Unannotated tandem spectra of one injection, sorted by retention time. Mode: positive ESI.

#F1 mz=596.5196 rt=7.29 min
297.247 8
299.261 38
311.259 22
325.276 17
337.272 28
355.071 5
533.464 10
561.492 100
579.492 11
596.524 74

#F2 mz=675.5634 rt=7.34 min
59.064 24
184.073 10
616.179 3
675.567 100

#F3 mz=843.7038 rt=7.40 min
184.073 14
785.655 100

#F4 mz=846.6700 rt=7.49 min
184.073 11
788.618 100

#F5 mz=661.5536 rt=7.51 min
337.272 13
338.280 15
339.286 5
340.292 5
362.276 3
363.291 10
364.292 12
626.527 29
644.536 53
661.557 100

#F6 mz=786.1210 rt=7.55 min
184.073 100

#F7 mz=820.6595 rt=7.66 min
184.073 24
615.574 5
637.556 8
761.546 64
762.605 100

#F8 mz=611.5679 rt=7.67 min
313.274 13
314.277 13
337.274 9
338.278 11
576.508 100
594.517 3

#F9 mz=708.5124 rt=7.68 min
439.204 2
495.270 9
551.328 17
607.392 21
663.450 52
667.234 2
708.512 100

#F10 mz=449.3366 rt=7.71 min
59.063 53
162.942 3
262.249 2
419.317 15
449.338 100

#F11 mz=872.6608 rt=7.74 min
184.071 13
814.634 79
872.661 100

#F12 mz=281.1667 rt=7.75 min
121.027 4
122.032 3
123.035 4
149.022 56
150.026 81
151.028 100
205.083 4
206.090 8
207.091 16
281.166 27

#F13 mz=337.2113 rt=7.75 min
59.062 100
95.086 3
135.122 5
216.947 4
263.240 5
279.096 4
337.211 48

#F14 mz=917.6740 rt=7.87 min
652.606 6
776.595 17
835.659 100
917.670 98

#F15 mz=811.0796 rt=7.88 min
184.073 12
264.270 10
612.609 5
626.588 8
627.587 56
630.620 14
750.584 8
751.580 100
752.595 4
792.675 38

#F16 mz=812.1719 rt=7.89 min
184.073 100
628.588 26
750.579 18
752.580 52
787.672 57
788.676 53
793.676 32
809.655 94
810.660 71
812.161 48

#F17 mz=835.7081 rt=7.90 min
652.601 52
776.595 100
833.005 3

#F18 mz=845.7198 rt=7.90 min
184.073 14
787.592 4
787.672 100
845.719 25

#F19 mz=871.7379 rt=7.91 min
184.073 13
813.687 100
871.735 26

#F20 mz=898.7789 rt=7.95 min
86.096 2
184.073 10
198.091 2
811.609 1
813.680 3
827.697 3
839.588 6
840.654 21
840.719 3
898.773 100

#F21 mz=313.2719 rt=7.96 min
57.072 3
71.087 2
81.072 3
91.055 30
149.023 36
205.085 11
222.116 1
239.070 5
257.243 3
313.273 100

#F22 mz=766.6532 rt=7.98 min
184.073 6
236.238 3
264.266 9
580.531 2
581.547 10
586.592 3
588.608 2
604.612 2
625.517 3
766.657 100

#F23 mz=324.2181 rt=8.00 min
149.023 66
205.072 4
205.088 21
263.978 2
279.159 57
307.216 16
307.251 7
324.220 100

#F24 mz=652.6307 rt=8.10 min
59.063 3
355.284 6
355.318 2
575.517 3
617.528 4
617.558 5
634.597 6
634.632 7
635.614 3
652.626 100

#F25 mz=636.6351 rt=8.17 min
59.062 6
264.268 21
337.274 14
339.289 16
600.586 5
600.622 11
601.513 26
618.624 81
619.520 9
636.643 100

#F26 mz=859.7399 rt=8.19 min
184.073 13
801.687 100
859.733 24

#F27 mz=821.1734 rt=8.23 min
184.072 18
600.602 24
601.594 21
618.615 18
619.620 19
761.620 30
762.592 100
791.637 46
805.548 22
809.673 29

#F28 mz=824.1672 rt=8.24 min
640.602 68
641.605 11
764.594 100
765.599 21
824.170 11

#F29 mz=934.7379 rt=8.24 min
184.073 5
656.600 14
823.679 4
849.683 3
876.680 100

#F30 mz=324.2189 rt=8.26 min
149.022 62
205.086 23
263.958 3
279.158 48
324.217 100

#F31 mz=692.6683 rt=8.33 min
59.062 7
301.142 12
302.144 7
413.266 26
414.271 40
616.604 2
692.667 100

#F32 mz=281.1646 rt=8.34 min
122.031 3
149.022 57
150.026 76
151.028 100
206.090 8
207.092 18
281.165 24

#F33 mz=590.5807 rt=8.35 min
224.234 1
236.236 26
250.252 3
254.247 4
291.238 2
560.562 2
572.575 6
573.397 6
573.424 3
590.586 100

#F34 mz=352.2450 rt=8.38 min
74.098 100
149.015 3
299.277 4
335.220 5
335.303 5
352.248 71

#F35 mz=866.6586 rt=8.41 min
184.072 5
683.626 1
778.582 1
778.622 1
807.591 2
807.650 1
808.587 15
837.697 10
838.714 1
866.667 100

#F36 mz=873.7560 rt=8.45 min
184.072 12
815.701 100
873.753 20

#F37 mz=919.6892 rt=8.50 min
654.625 4
778.606 14
837.682 67
919.687 100

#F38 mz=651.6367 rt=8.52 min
264.271 7
265.271 15
266.274 11
267.278 3
615.614 11
631.619 4
632.624 6
633.630 100
651.643 53

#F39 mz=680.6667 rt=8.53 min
59.062 14
383.318 3
407.316 3
495.263 5
551.325 6
575.507 3
604.607 4
607.392 8
663.454 31
680.667 100

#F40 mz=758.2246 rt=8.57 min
147.064 1
184.072 7
221.084 2
281.051 12
341.019 5
355.071 4
415.036 4
429.090 7
503.107 10
758.224 100

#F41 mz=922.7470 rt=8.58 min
644.596 100
654.609 3
778.610 10
837.680 56
840.706 3
863.597 3
922.745 81

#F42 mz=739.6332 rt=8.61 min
59.062 7
282.281 5
556.512 8
673.615 4
680.525 6
722.485 9
722.522 4
722.578 4
737.259 8
739.633 100

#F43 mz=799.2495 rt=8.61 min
59.064 23
124.998 11
149.020 21
149.030 15
184.072 58
279.159 16
391.293 72
392.288 71
737.450 13
799.239 100

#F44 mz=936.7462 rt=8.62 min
184.074 3
658.609 35
851.692 7
878.693 52
936.743 100

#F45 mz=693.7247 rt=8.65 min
88.112 18
413.269 19
414.272 29
415.276 26
630.607 14
630.630 13
648.634 12
658.577 20
676.591 11
693.716 100

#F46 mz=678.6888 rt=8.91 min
59.063 4
265.271 5
292.300 4
293.305 5
642.642 6
659.663 4
660.661 73
661.460 10
661.692 8
678.682 100

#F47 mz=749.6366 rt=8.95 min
264.269 17
432.352 8
433.356 10
614.625 11
632.634 100
650.648 32

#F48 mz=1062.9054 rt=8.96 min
413.267 11
672.628 100
1062.909 61

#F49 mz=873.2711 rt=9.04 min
59.062 4
184.071 2
575.498 1
576.505 1
786.599 11
813.521 1
813.668 2
815.668 1
855.732 2
873.266 100

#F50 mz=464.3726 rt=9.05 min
74.098 87
88.115 3
302.145 3
341.020 4
343.018 7
431.089 4
434.356 6
447.112 12
464.372 100

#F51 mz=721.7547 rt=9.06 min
59.062 1
88.112 17
397.274 11
580.536 4
616.650 2
634.653 7
686.626 4
686.666 1
704.690 1
721.756 100

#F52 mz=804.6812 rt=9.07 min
184.074 8
413.267 26
414.271 27
493.425 7
573.489 2
575.502 7
601.517 3
621.489 5
745.477 6
804.684 100

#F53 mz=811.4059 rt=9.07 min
184.073 40
185.074 4
628.531 2
709.384 25
752.517 2
752.537 2
752.586 3
811.404 100

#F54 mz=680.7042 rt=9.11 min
369.353 4
439.207 5
495.268 12
551.327 17
607.395 24
663.455 100
680.705 19

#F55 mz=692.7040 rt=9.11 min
301.142 24
302.147 16
413.268 51
414.270 100
674.677 4
692.701 23

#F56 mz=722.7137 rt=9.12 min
59.062 8
425.361 3
449.366 1
463.387 2
547.469 1
561.495 1
646.646 2
646.673 1
705.510 1
722.716 100

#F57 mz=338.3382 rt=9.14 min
59.063 100
60.065 18
60.082 22
88.112 7
125.129 4
135.116 4
149.021 9
246.171 6
303.308 11
338.340 91

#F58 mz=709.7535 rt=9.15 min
88.112 26
264.267 5
604.630 3
622.643 3
622.668 4
646.640 15
646.669 6
664.666 14
674.623 4
709.755 100

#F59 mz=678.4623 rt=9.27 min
278.285 3
292.300 3
361.355 7
362.358 7
363.362 3
641.633 6
642.636 18
643.639 100
660.665 24

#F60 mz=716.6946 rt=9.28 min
59.062 25
716.694 100

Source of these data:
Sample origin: Homo sapiens
Study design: Serum from people with fatty liver disease (NAFLD/NASH) was collected at baseline and after 1 and 12 months of subcutaneous leptin treatment. The study asks how the serum metabolome changes during leptin administration.
Clinical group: fatty liver disease (NAFLD)
Time: 1 month
Material: serum
Method: positive mode QTOF
Treatment: subcutaneous leptin
Title: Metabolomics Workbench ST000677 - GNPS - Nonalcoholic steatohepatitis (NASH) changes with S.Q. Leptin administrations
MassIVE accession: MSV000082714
